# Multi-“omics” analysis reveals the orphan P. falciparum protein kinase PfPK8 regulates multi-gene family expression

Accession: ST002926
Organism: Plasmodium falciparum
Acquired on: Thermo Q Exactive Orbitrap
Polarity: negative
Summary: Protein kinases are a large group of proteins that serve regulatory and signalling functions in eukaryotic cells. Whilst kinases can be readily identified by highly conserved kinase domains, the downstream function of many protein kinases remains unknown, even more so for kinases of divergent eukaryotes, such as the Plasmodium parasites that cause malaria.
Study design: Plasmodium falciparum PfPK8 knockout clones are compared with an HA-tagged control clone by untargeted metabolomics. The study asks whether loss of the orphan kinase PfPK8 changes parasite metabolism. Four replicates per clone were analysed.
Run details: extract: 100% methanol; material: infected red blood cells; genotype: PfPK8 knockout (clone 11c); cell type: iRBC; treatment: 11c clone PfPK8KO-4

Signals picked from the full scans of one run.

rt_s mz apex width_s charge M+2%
1199 281.108 2.8e5 41 1 -
1199 98.967 5.6e4 7 - -
1199 224.916 5.4e4 167 - -
1199 112.975 9.8e4 8 - -
1203 112.977 2.0e5 5 - -
1203 263.097 1.8e5 34 1 -
1203 303.090 5.9e4 27 - -
1204 122.968 1.2e5 271 - -
1204 112.996 1.0e5 4 - -
1204 98.967 6.0e4 7 - -
1205 740.498 2.5e5 199 - -
1205 473.312 5.4e4 164 - -
1207 112.994 1.7e5 7 - -
1207 112.979 1.2e5 7 - -
1208 188.939 8.1e4 231 - -
1208 98.967 6.4e4 6 - -
1208 158.082 5.3e4 602 - -
1209 228.124 5.0e4 366 - -
1213 112.978 1.2e5 4 - -
1214 112.996 9.1e4 8 - -
1215 94.980 1.9e5 182 - -
1217 184.968 9.1e4 270 - -
1217 98.967 6.3e4 10 - -
1217 138.942 5.5e4 192 - -
1218 204.913 7.1e4 250 - -
1221 112.993 1.5e5 8 - -
1222 100.985 3.0e5 31 - -
1222 90.971 1.4e5 74 - -
1223 152.927 6.9e4 294 - -
1225 112.994 1.5e5 4 - -
1229 112.977 1.5e5 6 - -
1230 98.967 6.0e4 5 - -
1235 98.967 5.1e4 4 - -
1236 112.994 1.7e5 10 - -
1238 196.976 7.5e4 12 - -
1239 140.978 7.2e4 260 - -
1239 98.967 5.1e4 4 - -
1240 112.977 1.5e5 11 - -
1243 112.994 1.7e5 5 - -
1243 98.967 5.1e4 6 - -
